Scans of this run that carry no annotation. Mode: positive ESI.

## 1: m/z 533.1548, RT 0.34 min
m_z = np.array([127.0398, 145.0504, 182.0338, 191.0386, 200.0445, 209.0511, 219.0163, 261.0297, 272.0657, 279.0389, 281.0703, 291.0403, 309.0534, 321.0504, 351.0590, 362.0972, 399.0797, 441.0920])
h = np.array([163, 145, 113, 507, 748, 349, 87, 117, 347, 225, 999, 78, 60, 101, 66, 292, 152, 115])

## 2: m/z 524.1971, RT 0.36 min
m_z = np.array([123.0429, 127.0400, 136.0757, 137.0775, 147.0438, 165.0547, 166.0568, 182.0806, 183.0851, 185.0941, 203.0481, 270.0907, 365.1026, 366.1116])
h = np.array([118, 36, 671, 69, 100, 964, 92, 999, 82, 41, 36, 65, 221, 41])

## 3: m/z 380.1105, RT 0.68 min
m_z = np.array([138.0660, 181.0720, 182.0764, 203.0535, 218.0578, 219.0208, 221.0639, 237.0281, 255.0390, 256.0434, 271.0124, 273.0504, 274.0457, 374.0893])
h = np.array([160, 999, 45, 607, 32, 41, 108, 91, 200, 31, 26, 517, 41, 36])

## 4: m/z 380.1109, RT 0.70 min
m_z = np.array([138.0638, 163.0619, 181.0716, 182.0753, 203.0554, 219.0187, 221.0631, 237.0304, 255.0422, 273.0505, 274.0548, 275.0578, 291.0617, 374.0872])
h = np.array([144, 36, 999, 101, 446, 60, 141, 116, 177, 560, 73, 40, 32, 30])

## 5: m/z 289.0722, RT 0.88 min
m_z = np.array([157.0818, 163.0376, 177.0566, 245.0442, 246.0466])
h = np.array([285, 50, 51, 999, 102])

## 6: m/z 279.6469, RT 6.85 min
m_z = np.array([104.1082, 105.0695, 112.9926, 125.0001, 131.0006, 133.0647, 136.9319, 148.0330, 149.0146, 154.9397, 180.9574, 184.0726, 190.9633, 198.9665, 210.9702, 216.9757, 228.9766])
h = np.array([355, 145, 150, 199, 349, 799, 292, 155, 248, 189, 177, 999, 284, 145, 166, 245, 145])

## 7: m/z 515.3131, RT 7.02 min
m_z = np.array([86.0978, 104.1073, 105.1107, 146.9817, 184.0729, 216.9785, 240.1004, 313.2743, 314.2772, 437.1970, 459.2486, 460.2509, 478.2602, 478.3289, 479.3328, 485.7773, 486.2774, 515.3124])
h = np.array([50, 474, 35, 154, 57, 40, 37, 267, 36, 33, 999, 158, 36, 143, 41, 53, 40, 82])

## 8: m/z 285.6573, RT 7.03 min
m_z = np.array([86.0983, 104.1077, 112.9906, 124.9997, 131.0024, 136.9343, 149.0115, 154.9419, 162.9449, 172.9528, 180.9558, 184.0739, 190.9604, 192.9575, 198.9664, 216.9806, 228.9804, 240.0987])
h = np.array([90, 488, 257, 197, 187, 181, 205, 219, 230, 179, 161, 999, 117, 78, 219, 301, 206, 91])

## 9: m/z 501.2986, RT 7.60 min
m_z = np.array([120.9654, 195.0032, 341.3079, 342.3152, 443.2492, 461.2653, 462.2656, 477.2255])
h = np.array([102, 149, 433, 74, 112, 999, 148, 121])

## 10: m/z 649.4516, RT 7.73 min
m_z = np.array([184.0740, 346.2713, 347.2349, 347.2756, 649.4509])
h = np.array([74, 287, 40, 79, 999])

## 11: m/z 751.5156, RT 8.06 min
m_z = np.array([165.0916, 751.5168])
h = np.array([42, 999])

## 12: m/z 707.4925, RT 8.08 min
m_z = np.array([133.0891, 184.0729, 707.4919])
h = np.array([18, 29, 999])

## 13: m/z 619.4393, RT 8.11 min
m_z = np.array([125.9904, 289.9422, 331.9550, 349.9637, 351.9610, 373.9653, 393.9678, 413.9751, 415.9763, 455.9890, 457.9859, 475.9939, 477.9862, 540.0061, 541.0005, 558.0195, 559.0207, 619.4396])
h = np.array([12, 22, 26, 11, 18, 10, 38, 36, 37, 41, 11, 50, 97, 266, 28, 100, 10, 999])

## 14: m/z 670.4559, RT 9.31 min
m_z = np.array([575.5024, 667.4027, 668.4048, 670.4567])
h = np.array([38, 121, 43, 999])

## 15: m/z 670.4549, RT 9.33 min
m_z = np.array([184.0760, 575.5090, 667.3980, 670.4564])
h = np.array([60, 61, 94, 999])

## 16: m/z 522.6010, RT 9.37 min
m_z = np.array([184.0739, 520.5892, 522.5990])
h = np.array([114, 50, 999])

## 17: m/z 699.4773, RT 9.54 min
m_z = np.array([184.0725, 599.5084, 601.5022, 603.5331, 604.5288, 699.4738])
h = np.array([73, 57, 42, 63, 36, 999])

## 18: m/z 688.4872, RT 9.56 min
m_z = np.array([117.0944, 175.1300, 184.0714, 186.1231, 244.2264, 255.1519, 264.2672, 282.2814, 283.2857, 389.2517, 490.4650, 505.3335, 508.4731, 509.4767, 510.4827, 526.4841, 527.4918, 688.4856])
h = np.array([53, 56, 96, 54, 68, 45, 101, 290, 71, 46, 99, 83, 999, 385, 69, 281, 152, 68])

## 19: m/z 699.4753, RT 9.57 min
m_z = np.array([184.0757, 339.2901, 384.3291, 599.5067, 600.5139, 603.5308, 606.5488, 665.6085, 697.4041, 699.4738])
h = np.array([102, 47, 141, 48, 41, 67, 42, 55, 49, 999])

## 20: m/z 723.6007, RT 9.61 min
m_z = np.array([184.0714, 268.1742, 721.4871, 723.6008])
h = np.array([72, 13, 13, 999])

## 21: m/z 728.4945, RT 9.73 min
m_z = np.array([117.0879, 184.0723, 233.1783, 339.2898, 341.3058, 389.2492, 591.5706, 592.5757, 603.5358, 604.5352, 621.4106, 728.4958])
h = np.array([21, 101, 23, 27, 26, 25, 52, 30, 42, 33, 30, 999])

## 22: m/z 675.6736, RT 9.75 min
m_z = np.array([97.1020, 111.1183, 114.0913, 121.1025, 128.1090, 135.1165, 142.1216, 149.1313, 163.1487, 184.0731, 198.1866, 212.2016, 226.2153, 303.3034, 321.3147, 322.3193, 338.3418, 339.3451])
h = np.array([33, 45, 36, 34, 43, 50, 50, 45, 35, 405, 34, 38, 34, 127, 254, 55, 999, 225])

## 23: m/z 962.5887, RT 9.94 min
m_z = np.array([283.2626, 681.3470, 682.3458, 683.3593, 684.3652, 962.5888])
h = np.array([15, 71, 21, 49, 21, 999])

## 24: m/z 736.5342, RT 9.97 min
m_z = np.array([87.0475, 97.0643, 108.0861, 115.0764, 117.0912, 137.1060, 175.1357, 184.0764, 306.2803, 313.2793, 592.5028, 592.5710, 593.5703, 736.5343])
h = np.array([23, 28, 48, 24, 36, 21, 32, 101, 40, 20, 22, 57, 25, 999])

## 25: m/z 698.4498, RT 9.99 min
m_z = np.array([184.0729, 250.2513, 262.2522, 263.2499, 265.2492, 280.2666, 475.2869, 516.4865, 518.4951, 576.4999, 577.5203, 599.5076, 600.5060, 603.5353, 675.4386, 675.9473, 676.4562, 698.4492])
h = np.array([97, 42, 252, 32, 29, 35, 43, 34, 69, 26, 36, 43, 41, 35, 69, 56, 30, 999])

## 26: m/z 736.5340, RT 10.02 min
m_z = np.array([175.1340, 184.0728, 306.2811, 592.5024, 592.5745, 595.4729, 736.5342])
h = np.array([24, 134, 56, 30, 52, 30, 999])

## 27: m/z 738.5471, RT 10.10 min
m_z = np.array([95.0854, 184.0735, 260.2321, 261.2251, 263.2379, 304.2615, 306.2784, 307.2807, 308.2928, 335.2563, 337.2746, 484.3235, 597.4879, 598.4907, 599.4946, 735.4615, 736.4532, 738.5495])
h = np.array([6, 6, 11, 6, 8, 6, 19, 6, 10, 10, 12, 7, 185, 85, 25, 7, 7, 999])

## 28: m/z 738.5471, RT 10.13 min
m_z = np.array([95.0850, 107.0871, 109.1008, 260.2369, 261.2283, 263.2302, 304.2628, 306.2787, 307.2810, 308.2943, 337.2692, 484.3245, 597.4873, 598.4901, 599.4902, 601.5120, 735.4515, 738.5488])
h = np.array([7, 9, 6, 6, 7, 9, 8, 12, 6, 6, 5, 6, 181, 90, 24, 7, 6, 999])

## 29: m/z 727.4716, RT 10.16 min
m_z = np.array([148.9981, 184.0729, 339.2863, 359.2087, 417.2478, 591.5726, 603.5356, 626.5146, 627.5315, 704.4678, 704.9633, 725.4486, 727.4705])
h = np.array([37, 54, 19, 18, 21, 21, 53, 18, 43, 72, 40, 19, 999])

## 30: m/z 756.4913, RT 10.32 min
m_z = np.array([184.0736, 185.0736, 203.1267, 306.2790, 339.2899, 475.2905, 575.5008, 617.5897, 733.4876, 733.9957, 734.4935, 756.4941])
h = np.array([751, 19, 26, 30, 16, 23, 19, 33, 62, 44, 23, 999])

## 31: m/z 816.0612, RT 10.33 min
m_z = np.array([184.0734, 185.0776, 813.5115, 814.5441, 816.0616])
h = np.array([999, 68, 57, 110, 673])

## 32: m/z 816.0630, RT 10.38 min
m_z = np.array([184.0731, 185.0776, 814.5500, 816.0610])
h = np.array([999, 45, 88, 547])

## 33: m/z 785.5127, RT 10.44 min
m_z = np.array([184.0730, 185.0766, 785.5146])
h = np.array([999, 39, 180])

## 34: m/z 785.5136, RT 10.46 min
m_z = np.array([184.0734, 185.0750, 785.5110])
h = np.array([999, 44, 217])

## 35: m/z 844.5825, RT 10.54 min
m_z = np.array([81.0324, 117.0895, 175.1296, 184.0726, 192.0058, 244.1630, 389.2543, 447.2971, 505.3346, 563.3777, 589.4886, 621.4225, 622.4077, 679.4648, 737.5035, 738.5234, 844.5811])
h = np.array([9, 10, 9, 28, 8, 8, 9, 8, 15, 9, 8, 15, 8, 16, 13, 9, 999])

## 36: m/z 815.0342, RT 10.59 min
m_z = np.array([124.9995, 146.9815, 184.0731, 185.0767, 475.2879, 533.3322, 628.5399, 649.4120, 765.4977, 791.5298, 811.6049, 815.0334])
h = np.array([31, 23, 999, 64, 23, 27, 31, 21, 25, 34, 27, 989])

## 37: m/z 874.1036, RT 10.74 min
m_z = np.array([117.0929, 175.1328, 186.1236, 215.1439, 331.2032, 389.2503, 563.3768, 575.5024, 621.4243, 679.4698, 853.5770, 871.6224, 872.5885, 874.1014])
h = np.array([27, 22, 31, 25, 16, 26, 33, 66, 30, 24, 18, 18, 149, 999])

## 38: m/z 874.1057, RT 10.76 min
m_z = np.array([117.0911, 389.2545, 447.2995, 505.3395, 563.3726, 575.5069, 599.4961, 621.4192, 679.4645, 737.5155, 795.5461, 871.1260, 872.5928, 874.1027])
h = np.array([14, 29, 22, 29, 19, 36, 18, 22, 30, 20, 33, 15, 116, 999])

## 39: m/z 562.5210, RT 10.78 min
m_z = np.array([95.0837, 109.1020, 264.2664, 265.2713, 281.2915, 282.2798, 283.2847, 284.2836, 299.3034, 300.2904, 310.3080, 311.3138, 327.3412, 526.5009, 544.5082, 545.5139, 546.5166, 562.5139])
h = np.array([66, 88, 190, 82, 70, 999, 199, 75, 68, 159, 346, 69, 81, 81, 980, 550, 143, 95])

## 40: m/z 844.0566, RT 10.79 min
m_z = np.array([87.0471, 99.0816, 184.0742, 337.1699, 359.2058, 417.2546, 475.2884, 533.3246, 575.4962, 591.3701, 592.3757, 600.5048, 649.4090, 707.4454, 765.4993, 823.5436, 841.5773, 844.0574])
h = np.array([16, 16, 17, 16, 16, 27, 50, 32, 17, 35, 17, 16, 22, 21, 24, 19, 20, 999])

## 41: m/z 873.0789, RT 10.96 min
m_z = np.array([87.0463, 229.1370, 263.2327, 359.2027, 475.2877, 533.3293, 575.5085, 591.3730, 592.3670, 601.5168, 649.4191, 707.4570, 708.4574, 765.4983, 849.5858, 850.0785, 870.5994, 873.0775])
h = np.array([24, 16, 13, 16, 21, 42, 15, 26, 15, 14, 15, 23, 18, 24, 16, 14, 19, 999])

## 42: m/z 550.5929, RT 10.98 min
m_z = np.array([298.3087, 550.5906])
h = np.array([63, 999])

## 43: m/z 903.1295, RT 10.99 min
m_z = np.array([99.0796, 157.1042, 157.1256, 283.2592, 389.2501, 447.2940, 600.5131, 601.5258, 621.4284, 679.4534, 737.4688, 737.5045, 853.6016, 901.6083, 903.1238])
h = np.array([17, 24, 16, 21, 31, 21, 15, 24, 33, 21, 20, 24, 15, 55, 999])

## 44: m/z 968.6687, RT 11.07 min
m_z = np.array([283.2637, 284.2668, 968.6674])
h = np.array([224, 71, 999])

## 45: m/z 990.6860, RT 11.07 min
m_z = np.array([283.2635, 284.2656, 902.5735, 988.6528, 990.6829])
h = np.array([277, 81, 49, 44, 999])

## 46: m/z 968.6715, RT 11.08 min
m_z = np.array([283.2636, 284.2556, 284.2748, 599.5111, 601.5172, 968.6675])
h = np.array([274, 28, 47, 28, 35, 999])

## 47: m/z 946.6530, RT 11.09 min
m_z = np.array([265.2525, 283.2625, 337.1675, 338.1709, 339.1616, 597.4865, 599.4604, 599.5054, 600.5219, 601.5159, 602.5222, 944.7004, 946.6512])
h = np.array([41, 378, 264, 62, 96, 62, 34, 158, 36, 272, 48, 43, 999])

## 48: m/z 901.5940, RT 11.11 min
m_z = np.array([87.0453, 99.0805, 115.0773, 117.0925, 200.1222, 203.1265, 417.2398, 475.2859, 533.3404, 575.5027, 591.3763, 599.5050, 649.4097, 707.4528, 765.4982, 897.5706, 899.1146, 901.5949])
h = np.array([17, 24, 23, 22, 17, 18, 21, 37, 18, 18, 25, 21, 27, 22, 28, 16, 32, 999])

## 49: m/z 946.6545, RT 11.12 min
m_z = np.array([95.0880, 107.0850, 239.2450, 263.2334, 283.2643, 284.2659, 337.1688, 338.1646, 339.1615, 599.5076, 601.5199, 602.5231, 603.5263, 944.1923, 946.6548])
h = np.array([31, 26, 34, 36, 371, 88, 106, 31, 48, 136, 225, 104, 26, 41, 999])

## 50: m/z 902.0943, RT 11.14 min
m_z = np.array([87.0480, 157.1222, 283.2635, 359.2008, 417.2379, 475.2884, 533.3281, 591.3776, 599.5093, 649.4008, 707.4599, 708.4586, 879.0907, 899.6172, 902.0983])
h = np.array([21, 32, 21, 22, 34, 18, 39, 18, 25, 28, 29, 17, 16, 43, 999])

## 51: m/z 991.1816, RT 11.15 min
m_z = np.array([109.1003, 283.2626, 284.2725, 991.1854])
h = np.array([42, 267, 46, 999])

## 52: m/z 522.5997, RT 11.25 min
m_z = np.array([520.5405, 522.5964])
h = np.array([37, 999])

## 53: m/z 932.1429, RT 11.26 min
m_z = np.array([99.0792, 117.0905, 157.1007, 175.1338, 283.2619, 337.1706, 447.2935, 505.3383, 599.5002, 600.5096, 601.5181, 602.5220, 707.4553, 737.4948, 930.6140, 932.1385])
h = np.array([21, 35, 22, 24, 46, 52, 26, 21, 71, 59, 74, 39, 21, 22, 999, 992])

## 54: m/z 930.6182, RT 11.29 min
m_z = np.array([157.1223, 175.1300, 200.1229, 337.1635, 339.1633, 533.3231, 591.3698, 599.5023, 601.5191, 602.5212, 649.4144, 707.4521, 708.4556, 765.4977, 766.4910, 881.5766, 928.6409, 930.6178])
h = np.array([17, 20, 17, 29, 21, 35, 35, 41, 66, 18, 34, 31, 24, 23, 16, 21, 20, 999])

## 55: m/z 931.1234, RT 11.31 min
m_z = np.array([87.0439, 197.1192, 206.1396, 283.2610, 337.1721, 339.1574, 417.2511, 475.2898, 591.3748, 599.4939, 601.5254, 602.5241, 649.4143, 765.5010, 881.5798, 928.6388, 931.1199])
h = np.array([24, 15, 15, 28, 15, 19, 29, 26, 31, 23, 45, 24, 32, 20, 17, 31, 999])

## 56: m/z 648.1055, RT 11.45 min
m_z = np.array([383.3351, 648.1048])
h = np.array([53, 999])

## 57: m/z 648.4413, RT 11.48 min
m_z = np.array([409.2676, 648.4407])
h = np.array([55, 999])

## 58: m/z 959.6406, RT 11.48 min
m_z = np.array([99.0828, 117.0909, 186.1230, 283.2649, 417.2458, 475.2900, 505.3302, 534.3306, 591.3801, 707.4576, 737.5023, 765.5017, 881.5894, 957.1655, 959.6407])
h = np.array([16, 28, 17, 30, 21, 25, 29, 16, 18, 19, 20, 17, 24, 29, 999])

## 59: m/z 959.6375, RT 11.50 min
m_z = np.array([175.1312, 283.2629, 417.2455, 533.3079, 823.5319, 882.5580, 957.1601, 957.6646, 959.6387])
h = np.array([20, 38, 26, 19, 32, 24, 29, 41, 999])

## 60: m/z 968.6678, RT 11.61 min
m_z = np.array([283.2612, 968.6674])
h = np.array([149, 999])

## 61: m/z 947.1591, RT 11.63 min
m_z = np.array([283.2338, 283.2618, 284.2686, 335.1518, 337.1692, 339.1678, 595.4871, 599.5039, 600.5076, 601.5202, 602.5213, 947.1566])
h = np.array([28, 111, 53, 54, 92, 27, 37, 170, 61, 201, 45, 999])

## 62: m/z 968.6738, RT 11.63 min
m_z = np.array([283.2657, 284.2616, 968.6702])
h = np.array([139, 37, 999])

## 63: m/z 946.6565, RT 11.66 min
m_z = np.array([283.2631, 284.2681, 335.1481, 337.1676, 595.4800, 599.4979, 600.5106, 601.5157, 602.5219, 946.6553])
h = np.array([115, 50, 23, 107, 25, 79, 34, 153, 48, 999])

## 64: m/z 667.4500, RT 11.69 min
m_z = np.array([666.7712, 667.1085, 667.3176, 667.4042, 667.4467, 667.7211, 667.7874])
h = np.array([269, 210, 34, 478, 980, 32, 999])

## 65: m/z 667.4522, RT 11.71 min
m_z = np.array([665.5443, 667.4529])
h = np.array([30, 999])

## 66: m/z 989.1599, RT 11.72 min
m_z = np.array([283.2657, 903.6248, 989.1595])
h = np.array([44, 26, 999])

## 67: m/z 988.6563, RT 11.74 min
m_z = np.array([283.2639, 903.1214, 988.6570])
h = np.array([34, 34, 999])

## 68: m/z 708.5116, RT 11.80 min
m_z = np.array([439.2006, 440.2036, 495.2652, 496.2656, 497.2761, 551.3286, 552.3306, 553.3393, 607.3904, 608.3950, 609.3943, 663.4528, 664.4566, 665.4583, 705.4926, 708.5056])
h = np.array([91, 36, 587, 163, 45, 749, 336, 62, 944, 375, 92, 999, 394, 88, 25, 42])

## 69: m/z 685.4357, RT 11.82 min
m_z = np.array([685.4358])
h = np.array([999])

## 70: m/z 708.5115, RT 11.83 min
m_z = np.array([439.2045, 440.2061, 495.2657, 496.2704, 497.2770, 551.3284, 552.3319, 553.3356, 607.3905, 608.3984, 609.3985, 663.4521, 664.4572, 665.4552])
h = np.array([132, 45, 677, 185, 43, 946, 300, 75, 999, 433, 82, 976, 480, 98])

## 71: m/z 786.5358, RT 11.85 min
m_z = np.array([123.0928, 124.0869, 125.0837, 127.0888, 184.0742, 439.2090, 467.4095, 495.2663, 496.2741, 551.3321, 552.3318, 601.5175, 607.3918, 608.3944, 663.4521, 664.4525, 665.4558, 786.5245])
h = np.array([208, 999, 318, 34, 156, 33, 37, 162, 29, 182, 86, 25, 145, 62, 154, 80, 30, 56])

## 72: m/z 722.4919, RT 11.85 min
m_z = np.array([439.2086, 495.2665, 496.2657, 551.3292, 552.3364, 607.3891, 608.3969, 609.4009, 663.4556, 664.4597, 685.4362, 686.4399, 720.7204])
h = np.array([48, 201, 54, 233, 139, 337, 128, 36, 194, 74, 999, 230, 22])

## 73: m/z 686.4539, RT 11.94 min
m_z = np.array([175.1340, 683.4387, 686.4530])
h = np.array([71, 90, 999])

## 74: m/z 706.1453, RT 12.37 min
m_z = np.array([321.2384, 383.3118, 447.3063, 449.3391, 615.4957, 616.4957, 703.5475, 704.5515, 706.1466])
h = np.array([123, 33, 93, 34, 37, 43, 610, 412, 999])

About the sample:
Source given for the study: food metagenome
Instrument: maXis
Study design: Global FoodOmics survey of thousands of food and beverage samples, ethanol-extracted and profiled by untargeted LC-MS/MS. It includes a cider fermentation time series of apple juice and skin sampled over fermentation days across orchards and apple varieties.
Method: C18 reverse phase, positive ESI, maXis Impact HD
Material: food
Extract: ethanol-water
Study: GFOP - Food - Plate1-26;28
MassIVE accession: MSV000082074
